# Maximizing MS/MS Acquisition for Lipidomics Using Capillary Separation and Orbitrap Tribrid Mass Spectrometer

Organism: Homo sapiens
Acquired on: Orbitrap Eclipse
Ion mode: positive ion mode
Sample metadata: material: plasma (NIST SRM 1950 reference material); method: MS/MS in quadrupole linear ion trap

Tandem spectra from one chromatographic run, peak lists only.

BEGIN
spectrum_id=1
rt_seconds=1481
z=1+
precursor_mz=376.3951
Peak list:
(81.034,37);(83.030,15);(93.008,15);(95.011,36);(107.039,16);(109.062,34)
(121.047,17);(123.152,19);(135.137,40);(147.144,100);(149.116,50);(161.103,74)
(175.085,23);(189.163,13);(203.162,21);(215.214,18);(240.255,13);(243.166,21)
(257.123,15);(266.309,25);(280.264,13);(341.208,17)
END

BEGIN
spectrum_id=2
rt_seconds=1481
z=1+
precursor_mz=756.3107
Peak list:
(87.008,100);(89.878,3);(96.012,23);(100.936,8);(102.060,2);(104.848,17)
(119.142,4);(119.903,7);(126.987,30);(127.925,48);(182.833,67);(185.936,9)
(239.269,2);(258.046,2);(313.335,8);(419.213,6);(443.303,6);(478.394,43)
(496.402,86);(502.392,37);(520.370,9);(575.551,40)
END

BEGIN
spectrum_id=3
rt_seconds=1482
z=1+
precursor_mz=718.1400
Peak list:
(184.042,100);(201.962,14);(215.914,12);(258.081,23);(284.157,16);(341.013,17)
(354.725,13);(358.871,29);(371.086,12);(386.443,15);(386.783,26);(396.825,14)
(470.673,21);(476.110,16);(479.741,13);(484.770,22);(512.878,34);(517.611,48)
(524.586,20);(546.816,16);(608.068,13);(674.291,18)
END

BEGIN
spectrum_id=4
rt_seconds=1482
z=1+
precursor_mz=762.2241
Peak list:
(86.099,7);(87.094,3);(125.015,2);(183.982,100);(185.057,49);(186.069,52)
(187.066,12);(188.132,2)
END

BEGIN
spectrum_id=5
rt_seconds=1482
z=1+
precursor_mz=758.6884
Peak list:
(87.023,52);(88.024,55);(88.963,100);(92.095,2);(97.913,16);(99.100,51)
(101.921,5);(104.894,7);(107.030,10);(120.837,2);(126.918,26);(128.103,26)
(142.979,2);(143.919,4);(182.078,2);(185.876,5);(313.252,3);(337.339,1)
(419.229,3);(443.260,2);(478.326,9);(496.274,5)
END

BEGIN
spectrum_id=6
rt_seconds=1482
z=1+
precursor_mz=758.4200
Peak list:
(86.926,8);(87.954,3);(95.980,2);(104.859,1);(105.853,1);(106.854,2)
(127.938,3);(184.030,100);(185.023,54);(479.387,1);(496.399,2);(497.397,3)
(503.327,1);(576.617,2)
END

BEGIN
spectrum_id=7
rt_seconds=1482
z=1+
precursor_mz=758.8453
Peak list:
(87.061,100);(89.985,20);(95.984,20);(98.079,33);(99.074,46);(99.980,79)
(101.950,8);(104.904,13);(105.982,15);(106.955,21);(120.129,6);(128.029,40)
(143.893,5);(185.894,40);(478.431,15);(479.389,23);(496.409,32);(497.404,43)
(502.334,13);(503.343,23);(521.328,5);(576.583,32)
END

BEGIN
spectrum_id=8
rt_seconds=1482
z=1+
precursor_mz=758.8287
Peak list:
(182.909,1);(183.901,38);(184.955,100);(186.151,12);(497.407,1)
END

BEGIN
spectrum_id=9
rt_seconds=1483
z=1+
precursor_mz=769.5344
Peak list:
(85.113,1);(86.066,9);(108.985,1);(124.991,1);(147.066,5);(170.046,1)
(184.043,100);(185.007,19);(246.307,1);(443.366,4);(478.375,4);(502.381,22)
(575.439,8);(597.498,6);(721.518,6);(758.536,2)
END

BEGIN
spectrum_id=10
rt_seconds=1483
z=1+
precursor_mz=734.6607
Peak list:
(86.102,5);(87.053,2);(124.995,1);(183.997,100);(185.046,32);(186.041,11)
END

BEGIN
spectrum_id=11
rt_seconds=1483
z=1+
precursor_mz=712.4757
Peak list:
(85.975,8);(115.011,7);(148.141,4);(183.989,100);(185.065,8);(224.281,4)
(231.048,3);(239.060,3);(298.148,4);(314.106,5);(354.715,11);(385.195,9)
(398.756,5);(498.311,10);(515.443,4);(546.019,6);(571.559,12);(572.618,3)
(583.679,5);(599.722,3);(630.228,5);(641.311,5)
END

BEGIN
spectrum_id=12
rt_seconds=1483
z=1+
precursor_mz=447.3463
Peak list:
(54.916,4);(56.997,9);(71.079,26);(73.000,20);(85.094,18);(91.063,11)
(91.961,8);(99.024,14);(148.971,100);(149.945,35);(166.965,16);(170.995,7)
(189.196,6);(226.181,11);(271.998,6);(304.262,5);(342.899,8);(353.242,5)
(360.193,22);(360.982,7);(361.981,52);(431.401,4)
END

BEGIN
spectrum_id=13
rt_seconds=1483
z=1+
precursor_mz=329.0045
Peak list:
(56.948,6);(70.964,6);(90.963,94);(99.015,78);(101.992,10);(137.045,11)
(149.049,100);(185.120,7);(199.818,7);(220.204,6);(220.871,6);(221.983,12)
(223.100,38);(225.159,22);(227.183,17);(228.776,6);(240.918,43);(254.166,8)
(266.899,13);(285.240,7);(288.164,5);(312.861,5)
END

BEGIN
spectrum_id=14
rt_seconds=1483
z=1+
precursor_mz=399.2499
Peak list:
(56.954,76);(85.042,21);(94.046,21);(97.126,22);(103.139,31);(111.846,26)
(122.880,55);(145.140,100);(152.963,41);(178.855,27);(199.032,44);(238.871,42)
(247.081,29);(260.079,41);(268.009,39);(289.102,24);(295.197,27);(299.163,25)
(300.228,81);(311.302,24);(325.326,23);(345.214,58)
END

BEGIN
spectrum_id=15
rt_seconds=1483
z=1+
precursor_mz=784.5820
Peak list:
(86.353,12);(87.328,2);(104.340,2);(125.205,5);(183.603,1);(184.183,100)
(184.987,24)
END

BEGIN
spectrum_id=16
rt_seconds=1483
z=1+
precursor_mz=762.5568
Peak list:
(86.099,8);(125.083,3);(127.089,1);(184.125,100);(185.115,52);(186.098,54)
(187.062,14);(188.068,3)
END

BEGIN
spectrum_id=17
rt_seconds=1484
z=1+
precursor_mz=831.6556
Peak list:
(79.065,5);(80.958,9);(86.010,26);(86.899,4);(90.913,8);(103.914,5)
(146.985,38);(155.942,4);(184.035,41);(185.157,8);(272.032,6);(285.223,4)
(339.142,4);(340.125,9);(425.739,12);(446.255,3);(560.351,5);(626.523,13)
(647.597,15);(648.428,100);(649.137,8);(772.487,18)
END

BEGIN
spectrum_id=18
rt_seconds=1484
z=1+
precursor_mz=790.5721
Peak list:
(79.077,2);(86.041,6);(87.067,2);(116.046,2);(125.072,3);(181.863,2)
(184.061,100);(185.115,33);(185.889,30);(187.017,12);(187.946,4);(214.100,18)
(263.091,4);(478.345,3);(502.348,9);(503.165,2);(503.605,2);(505.675,3)
(526.616,2);(575.575,5);(665.643,3);(723.101,2)
END

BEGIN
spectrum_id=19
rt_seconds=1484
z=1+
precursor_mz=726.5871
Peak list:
(66.981,6);(84.052,6);(183.870,25);(184.236,30);(283.084,7);(299.122,8)
(309.243,6);(343.212,6);(345.085,10);(409.204,8);(446.791,6);(455.309,10)
(483.183,5);(542.656,11);(543.373,24);(543.728,81);(547.015,6);(600.720,15)
(666.468,7);(667.457,100);(670.530,16);(726.591,26)
END

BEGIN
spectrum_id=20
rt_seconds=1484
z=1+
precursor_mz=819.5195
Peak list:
(88.973,2);(124.930,5);(182.778,2);(184.081,100);(184.985,20);(186.015,5)
(186.890,3);(188.861,2);(210.963,3);(257.952,3);(263.102,2);(340.135,2)
(356.232,2);(358.866,3);(421.194,3);(495.997,2);(555.363,5);(635.299,2)
(665.904,2);(745.825,4);(749.351,2);(760.247,3)
END

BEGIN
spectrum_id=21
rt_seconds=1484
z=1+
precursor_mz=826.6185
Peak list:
(85.995,26);(99.946,6);(106.987,5);(163.104,13);(184.079,100);(269.712,5)
(295.016,6);(329.060,6);(419.211,8);(443.392,18);(467.146,5);(477.991,5)
(478.428,27);(480.065,5);(501.908,15);(502.330,65);(546.344,5);(570.480,6)
(630.279,5);(721.654,16);(780.519,8);(808.171,6)
END

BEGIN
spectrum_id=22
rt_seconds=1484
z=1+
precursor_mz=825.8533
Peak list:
(86.070,5);(98.951,4);(103.981,13);(184.008,100);(284.293,7);(339.826,4)
(528.030,12);(544.067,11);(662.421,12);(700.278,13)
END

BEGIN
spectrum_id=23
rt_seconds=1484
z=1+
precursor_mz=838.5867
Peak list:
(85.881,15);(104.075,5);(124.838,21);(147.066,4);(184.080,100);(184.778,4)
(185.188,38);(185.873,8);(187.067,7);(226.746,6);(246.017,6);(265.861,5)
(298.330,10);(299.007,4);(310.099,17);(406.015,6);(467.197,8);(596.237,9)
(598.253,5);(655.683,14);(673.388,11);(738.747,4)
END

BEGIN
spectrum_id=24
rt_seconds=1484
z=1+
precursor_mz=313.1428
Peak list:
(56.928,41);(68.937,19);(71.048,30);(72.995,10);(81.107,58);(91.007,66)
(92.003,39);(93.082,16);(95.029,17);(97.055,35);(99.100,14);(121.078,50)
(139.096,100);(149.004,62);(149.987,48);(150.917,23);(158.982,12);(185.099,30)
(203.097,74);(225.025,15);(226.039,77);(227.090,16)
END

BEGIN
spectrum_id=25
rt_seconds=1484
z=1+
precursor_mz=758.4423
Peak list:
(86.996,43);(88.006,51);(88.880,100);(89.931,4);(92.001,3);(94.922,9)
(100.104,42);(102.075,3);(105.005,9);(105.992,11);(107.109,11);(125.847,38)
(126.830,31);(128.065,24);(185.916,6);(313.242,4);(443.245,3);(478.404,22)
(496.379,43);(502.334,22);(520.379,4);(575.532,9)
END

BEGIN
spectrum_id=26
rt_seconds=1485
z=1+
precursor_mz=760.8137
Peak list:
(86.931,7);(99.915,2);(182.981,2);(183.904,38);(184.953,100);(186.157,13)
(497.393,1)
END

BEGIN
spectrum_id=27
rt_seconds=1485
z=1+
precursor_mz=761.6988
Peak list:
(104.873,1);(126.006,2);(184.110,95);(185.063,100);(185.954,91);(187.042,11)
(498.354,1)
END

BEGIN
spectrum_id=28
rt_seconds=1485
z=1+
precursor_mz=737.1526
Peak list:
(71.049,2);(124.926,4);(159.149,3);(162.931,14);(172.786,2);(184.071,100)
(186.093,2);(198.905,4);(319.104,3);(327.005,3);(368.207,2);(419.146,1)
(429.325,1);(453.350,2);(575.632,1);(719.884,4)
END

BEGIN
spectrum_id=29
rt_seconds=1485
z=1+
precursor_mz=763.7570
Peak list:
(86.090,9);(87.081,4);(104.126,2);(124.976,3);(127.006,1);(184.066,100)
(185.088,63);(186.062,73);(187.069,28);(188.085,10)
END

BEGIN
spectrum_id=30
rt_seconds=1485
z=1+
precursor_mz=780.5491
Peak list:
(84.082,3);(86.071,18);(87.000,3);(124.907,6);(184.010,100);(185.132,3)
(319.383,3);(337.058,2);(419.160,3);(419.490,3);(443.261,4);(478.271,13)
(479.356,9);(502.444,6);(502.959,4);(503.606,5);(504.063,3);(504.615,2)
(575.527,4);(595.532,4);(738.824,3);(778.422,3)
END

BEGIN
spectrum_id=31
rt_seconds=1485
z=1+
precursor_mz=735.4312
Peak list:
(85.941,5);(88.091,4);(99.041,3);(170.027,2);(175.183,3);(183.994,100)
(185.085,26);(186.017,46);(187.062,3);(227.258,2);(315.077,2);(327.201,2)
(551.857,3);(552.392,3);(676.277,1);(720.184,2)
END

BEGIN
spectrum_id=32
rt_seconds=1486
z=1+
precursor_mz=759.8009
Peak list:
(87.948,100);(89.883,27);(91.901,5);(93.986,40);(97.954,43);(101.914,9)
(104.974,17);(105.955,11);(107.012,25);(126.962,43);(128.055,43);(182.954,75)
(185.897,44);(478.407,18);(479.398,26);(496.401,39);(497.392,53);(502.364,15)
(503.342,26);(521.317,5);(575.547,4);(576.562,36)
END

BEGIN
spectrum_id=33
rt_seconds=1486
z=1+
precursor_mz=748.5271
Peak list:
(66.930,11);(81.036,16);(91.122,16);(92.992,14);(95.080,16);(107.147,13)
(117.112,11);(119.098,20);(121.138,12);(129.060,14);(131.080,12);(145.090,10)
(146.962,36);(184.070,37);(201.231,14);(292.338,15);(359.275,100);(361.299,15)
(388.230,14);(390.341,56);(602.565,13);(624.574,14)
END

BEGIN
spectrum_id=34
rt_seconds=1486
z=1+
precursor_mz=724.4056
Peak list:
(71.041,9);(83.056,16);(106.977,14);(131.932,9);(136.976,10);(146.931,63)
(148.001,11);(183.983,83);(184.962,19);(197.177,9);(292.175,9);(313.144,9)
(330.337,11);(360.369,10);(414.984,9);(576.701,14);(578.570,33);(583.712,29)
(599.357,16);(600.392,100);(600.718,21);(660.987,22)
END

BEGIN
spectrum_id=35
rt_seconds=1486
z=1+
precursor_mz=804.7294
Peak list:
(82.015,1);(86.014,15);(124.894,3);(146.989,7);(184.040,100);(313.170,2)
(325.174,1);(527.324,1);(600.346,1);(621.223,3);(621.624,5);(622.645,33)
(623.484,2);(635.065,1);(681.647,1);(701.053,1);(746.543,3);(747.289,1)
END

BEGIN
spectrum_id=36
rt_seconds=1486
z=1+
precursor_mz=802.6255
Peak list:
(87.065,2);(100.953,3);(183.901,100);(184.900,4);(185.949,5);(219.957,3)
(344.151,2);(458.272,4);(465.368,2);(497.267,2);(503.300,13);(529.463,2)
(598.480,5);(607.460,6);(620.440,33);(621.367,2);(655.423,5);(665.006,2)
(667.488,2);(675.110,3);(744.563,5);(746.051,3)
END

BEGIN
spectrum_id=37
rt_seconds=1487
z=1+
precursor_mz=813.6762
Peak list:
(85.974,16);(98.987,6);(184.016,100);(185.055,24);(209.147,10);(214.970,5)
(250.935,4);(258.023,6);(280.237,7);(319.010,4);(327.940,5);(350.205,4)
(372.069,8);(494.130,5);(503.295,4);(511.464,4);(515.544,8);(528.756,5)
(558.141,4);(631.514,19);(755.586,4);(796.558,8)
END

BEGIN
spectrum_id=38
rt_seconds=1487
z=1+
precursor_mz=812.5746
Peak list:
(86.027,11);(86.954,4);(124.992,3);(126.999,2);(146.905,2);(170.942,1)
(184.077,100);(185.075,37);(186.087,36);(187.031,9);(212.094,2);(443.073,1)
(629.476,2);(671.558,1);(753.471,5)
END

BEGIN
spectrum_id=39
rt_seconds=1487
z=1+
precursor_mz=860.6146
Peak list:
(86.078,12);(125.031,5);(162.993,2);(184.041,100);(242.026,6);(258.120,1)
(260.000,3);(281.842,1);(285.974,8);(419.249,2);(443.254,1);(478.329,9)
(479.200,2);(496.128,2);(502.394,16);(552.301,2);(633.452,1)
END

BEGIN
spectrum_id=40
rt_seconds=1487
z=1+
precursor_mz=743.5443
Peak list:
(86.050,3);(95.075,1);(123.060,1);(124.910,2);(146.971,9);(174.920,1)
(184.076,100);(185.009,19);(185.984,2);(239.954,2);(281.147,1);(341.323,1)
(355.935,1);(428.738,2);(489.469,2);(599.564,6);(621.484,22);(622.049,2)
(699.513,1)
END

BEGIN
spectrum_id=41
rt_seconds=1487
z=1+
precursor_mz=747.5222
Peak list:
(67.033,2);(81.116,7);(86.076,5);(92.964,2);(94.964,4);(121.082,2)
(134.936,3);(146.917,83);(165.135,2);(184.116,76);(185.080,7);(263.102,2)
(283.089,1);(441.098,2);(443.104,2);(465.308,3);(601.509,46);(622.991,1)
(623.600,100);(624.726,1);(648.488,2);(729.317,2)
END

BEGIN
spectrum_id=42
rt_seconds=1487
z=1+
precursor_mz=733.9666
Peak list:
(70.988,1);(86.101,5);(87.973,5);(102.012,1);(184.013,100);(185.036,27)
(186.041,16);(193.084,1);(285.283,1);(356.205,2);(411.470,1);(452.549,2)
(462.188,2);(511.800,2);(535.310,1);(572.305,1);(591.349,1);(598.371,2)
(606.737,1);(647.571,2)
END

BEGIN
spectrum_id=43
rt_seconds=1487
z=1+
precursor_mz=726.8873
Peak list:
(81.068,7);(102.026,14);(132.930,4);(183.885,11);(201.021,5);(287.333,4)
(328.673,10);(333.259,5);(354.903,3);(418.287,7);(532.544,7);(542.436,12)
(543.557,100);(543.921,21);(559.825,6);(574.852,6);(613.379,5);(648.945,5)
(655.469,11);(666.406,9);(667.512,53);(670.501,7)
END

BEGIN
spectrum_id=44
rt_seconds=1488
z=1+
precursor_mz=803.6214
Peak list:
(104.066,2);(124.942,3);(147.007,6);(184.048,100);(185.102,2);(313.260,1)
(314.369,1);(521.236,1);(600.524,2);(621.600,2);(622.537,21);(746.499,5)
END

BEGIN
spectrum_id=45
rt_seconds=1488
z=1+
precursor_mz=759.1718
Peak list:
(86.874,39);(87.902,9);(104.913,6);(105.988,1);(126.964,2);(183.934,100)
(185.872,1);(479.387,2);(496.404,3);(497.390,3);(502.327,1);(503.345,2)
(576.611,2)
END

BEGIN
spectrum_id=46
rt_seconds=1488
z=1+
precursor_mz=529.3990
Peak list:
(86.025,7);(102.054,3);(104.074,79);(125.107,1);(184.118,100);(185.141,1)
(258.118,2);(346.129,2);(389.078,1);(417.137,3);(452.232,1);(473.254,6)
(473.683,2);(511.443,18)
END

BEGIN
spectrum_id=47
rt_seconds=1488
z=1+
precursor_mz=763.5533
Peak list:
(71.081,1);(86.058,8);(87.082,4);(104.098,1);(125.028,2);(126.963,1)
(163.007,2);(184.031,100);(185.054,58);(186.089,76);(187.082,25);(188.104,9)
(189.056,1)
END

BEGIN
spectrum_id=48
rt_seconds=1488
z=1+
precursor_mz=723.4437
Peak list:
(71.009,6);(83.079,3);(84.058,3);(86.048,4);(124.948,4);(137.101,4)
(147.009,100);(147.968,4);(149.037,6);(183.993,48);(185.025,12);(186.136,21)
(186.989,3);(359.129,5);(360.335,5);(365.210,5);(499.193,4);(577.287,3)
(577.604,28);(597.453,7);(599.489,99);(600.129,5)
END

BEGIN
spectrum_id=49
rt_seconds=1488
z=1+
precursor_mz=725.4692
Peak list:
(68.984,1);(86.090,8);(123.074,2);(146.875,5);(184.205,6);(184.963,2)
(185.987,1);(202.078,2);(214.038,1);(215.911,1);(280.103,3);(299.172,2)
(479.458,1);(502.360,2);(502.670,2);(517.998,2);(527.474,1);(542.538,100)
(543.145,4);(584.632,2);(613.311,1);(666.577,63)
END

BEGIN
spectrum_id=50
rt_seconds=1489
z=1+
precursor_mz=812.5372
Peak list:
(86.112,11);(104.139,2);(124.956,3);(184.112,100);(185.003,30);(185.964,29)
(187.020,7);(502.378,6);(504.265,3);(522.390,1);(526.321,2);(753.623,2)
END

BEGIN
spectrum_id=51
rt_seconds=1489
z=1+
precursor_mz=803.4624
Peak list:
(81.068,7);(104.044,7);(107.104,6);(175.049,8);(184.107,100);(185.070,14)
(266.840,5);(280.158,5);(282.164,6);(328.307,5);(374.309,6);(445.312,6)
(478.236,4);(502.479,13);(512.101,5);(526.873,11);(533.505,8);(575.457,4)
(605.365,4);(620.545,63);(638.472,4);(744.621,4)
END

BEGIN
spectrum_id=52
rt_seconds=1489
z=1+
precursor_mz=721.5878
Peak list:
(81.102,2);(86.048,4);(95.119,3);(109.080,1);(123.124,2);(124.960,2)
(147.012,38);(184.110,100);(184.993,20);(465.198,2);(575.533,20);(597.542,53)
END

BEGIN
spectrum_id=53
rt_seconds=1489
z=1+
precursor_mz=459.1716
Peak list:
(73.007,21);(91.063,14);(119.138,12);(148.964,48);(149.944,19);(159.020,100)
(166.948,47);(168.007,21);(216.064,11);(221.056,40);(222.045,30);(225.042,41)
(226.069,47);(226.934,15);(239.014,41);(240.140,36);(299.022,41);(299.859,44)
(300.215,17);(348.154,12);(383.279,65);(404.216,50)
END

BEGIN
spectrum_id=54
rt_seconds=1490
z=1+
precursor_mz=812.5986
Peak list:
(71.048,2);(86.036,11);(87.111,3);(103.986,2);(125.001,3);(146.989,1)
(184.109,100);(185.047,38);(186.032,35);(187.012,8);(188.121,1);(443.264,2)
(502.370,10);(503.220,1);(504.432,5);(505.176,1);(522.241,2);(601.457,2)
(629.547,2)
END

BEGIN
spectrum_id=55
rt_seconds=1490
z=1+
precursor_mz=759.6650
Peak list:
(86.042,5);(87.106,2);(125.042,2);(184.039,100);(185.053,26);(186.042,10)
END

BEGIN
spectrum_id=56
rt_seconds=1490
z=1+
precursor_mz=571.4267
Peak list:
(66.968,3);(69.000,4);(71.040,6);(81.023,7);(82.973,4);(85.052,4)
(95.057,7);(96.122,2);(97.080,3);(98.123,2);(109.080,3);(111.064,3)
(121.020,3);(123.068,2);(135.037,4);(149.054,2);(225.245,4);(226.257,2)
(273.002,2);(403.157,6);(459.314,100);(515.440,48)
END

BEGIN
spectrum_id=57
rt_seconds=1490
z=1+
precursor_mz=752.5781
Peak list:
(71.046,3);(86.000,8);(89.066,7);(102.108,3);(116.967,2);(133.163,4)
(147.001,2);(183.998,100);(312.306,2);(332.072,2);(454.200,2);(491.390,2)
(511.145,2);(547.189,2);(568.572,5);(569.529,52);(611.437,9);(640.505,6)
(689.605,2);(693.581,43);(695.952,3);(696.508,5)
END

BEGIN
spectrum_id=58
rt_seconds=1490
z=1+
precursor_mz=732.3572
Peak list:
(86.115,4);(125.028,2);(184.038,100);(185.026,16);(286.301,5);(287.286,7)
END

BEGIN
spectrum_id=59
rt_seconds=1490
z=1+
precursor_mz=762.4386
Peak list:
(125.001,2);(184.100,100);(185.058,41);(186.069,52);(187.051,11);(188.109,1)
END

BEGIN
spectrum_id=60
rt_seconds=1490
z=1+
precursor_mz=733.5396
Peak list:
(86.108,5);(125.052,2);(184.084,100);(185.047,30);(186.052,12);(287.211,2)
(288.216,2);(535.428,2);(591.444,2)
END

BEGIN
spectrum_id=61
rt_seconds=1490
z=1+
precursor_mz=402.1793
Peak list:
(57.012,7);(73.030,12);(91.093,9);(99.031,22);(100.066,10);(148.985,15)
(167.038,7);(168.142,7);(171.076,14);(221.024,17);(222.016,33);(225.010,50)
(226.133,50);(239.143,25);(240.100,37);(291.151,17);(295.129,13);(296.177,48)
(299.032,8);(300.037,21);(314.028,10);(347.152,100)
END

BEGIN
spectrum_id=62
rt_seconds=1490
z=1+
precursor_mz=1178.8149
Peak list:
(86.006,52);(104.100,25);(124.990,9);(184.084,73);(197.998,12);(257.937,6)
(263.330,6);(363.815,6);(364.158,8);(364.753,11);(419.303,13);(443.255,8)
(478.285,28);(478.911,7);(497.183,8);(502.336,100);(504.188,11);(521.339,8)
(601.405,6);(683.333,8);(815.640,12);(841.530,7)
END

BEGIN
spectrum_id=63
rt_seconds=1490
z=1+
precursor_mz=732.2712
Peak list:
(86.120,4);(104.117,1);(125.031,1);(184.059,100);(184.952,2);(286.273,26)
END
